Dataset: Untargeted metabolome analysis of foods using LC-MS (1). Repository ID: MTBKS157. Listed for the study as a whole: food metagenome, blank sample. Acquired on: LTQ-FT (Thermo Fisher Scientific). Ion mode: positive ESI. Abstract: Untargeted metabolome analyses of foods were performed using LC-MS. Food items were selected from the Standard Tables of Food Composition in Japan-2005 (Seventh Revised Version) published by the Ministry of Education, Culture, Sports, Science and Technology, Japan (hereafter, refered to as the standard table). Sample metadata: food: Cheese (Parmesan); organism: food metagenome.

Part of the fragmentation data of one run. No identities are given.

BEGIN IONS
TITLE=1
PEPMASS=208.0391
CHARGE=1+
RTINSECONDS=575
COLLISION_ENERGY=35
138.091 15
153.087 40
154.882 7
162.125 5
167.190 52
180.060 18
184.836 39
185.927 100
194.092 66
199.230 86
END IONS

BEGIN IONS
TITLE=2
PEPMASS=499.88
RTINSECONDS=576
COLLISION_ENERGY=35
368.917 21
369.958 100
370.965 41
384.998 49
386.024 48
386.985 36
387.767 12
388.941 25
402.921 16
403.893 15
412.488 15
454.085 40
471.946 28
481.335 22
END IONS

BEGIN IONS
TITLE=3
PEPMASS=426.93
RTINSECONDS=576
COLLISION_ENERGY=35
198.919 3
312.995 100
314.002 5
355.175 2
381.288 20
398.882 2
403.749 3
409.267 2
END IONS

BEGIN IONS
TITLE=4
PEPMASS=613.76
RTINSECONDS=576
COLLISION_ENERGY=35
214.922 66
297.109 24
460.151 25
483.899 61
499.018 57
499.876 92
501.755 28
566.933 100
567.767 30
571.095 27
584.873 41
585.850 51
589.195 24
603.370 28
END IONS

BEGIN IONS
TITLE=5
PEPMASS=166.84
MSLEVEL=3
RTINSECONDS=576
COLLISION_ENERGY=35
116.933 3
125.874 100
143.857 11
149.061 19
END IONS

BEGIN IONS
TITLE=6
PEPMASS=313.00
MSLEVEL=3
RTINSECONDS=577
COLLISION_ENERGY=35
198.915 100
216.695 13
END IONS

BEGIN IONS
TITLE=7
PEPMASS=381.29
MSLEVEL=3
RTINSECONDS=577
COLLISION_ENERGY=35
193.007 15
223.838 23
252.919 27
254.996 15
271.229 22
281.045 37
282.816 20
285.998 13
333.355 17
336.010 17
351.298 24
354.186 16
363.124 100
364.241 56
END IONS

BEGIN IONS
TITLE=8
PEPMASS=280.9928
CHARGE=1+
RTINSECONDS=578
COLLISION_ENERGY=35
239.812 100
257.293 4
END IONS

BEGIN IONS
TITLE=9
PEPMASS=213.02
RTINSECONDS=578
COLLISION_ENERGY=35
111.020 9
127.021 20
139.024 19
148.923 54
166.965 83
169.106 12
169.986 9
182.904 50
184.777 51
187.017 20
192.076 71
195.130 94
196.194 15
205.210 100
END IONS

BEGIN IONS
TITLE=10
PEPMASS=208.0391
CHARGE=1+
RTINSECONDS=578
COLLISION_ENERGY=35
115.841 11
130.150 9
166.984 12
180.051 11
186.113 38
199.038 100
202.107 29
204.133 8
END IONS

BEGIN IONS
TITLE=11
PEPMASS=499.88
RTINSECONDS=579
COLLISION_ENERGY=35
369.323 52
370.115 100
371.049 82
385.001 70
386.061 52
386.954 35
402.814 41
434.032 28
442.864 14
452.973 17
471.924 29
473.200 22
478.935 27
486.126 15
END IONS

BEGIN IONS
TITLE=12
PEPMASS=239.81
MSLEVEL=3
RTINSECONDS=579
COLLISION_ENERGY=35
198.978 100
216.769 14
END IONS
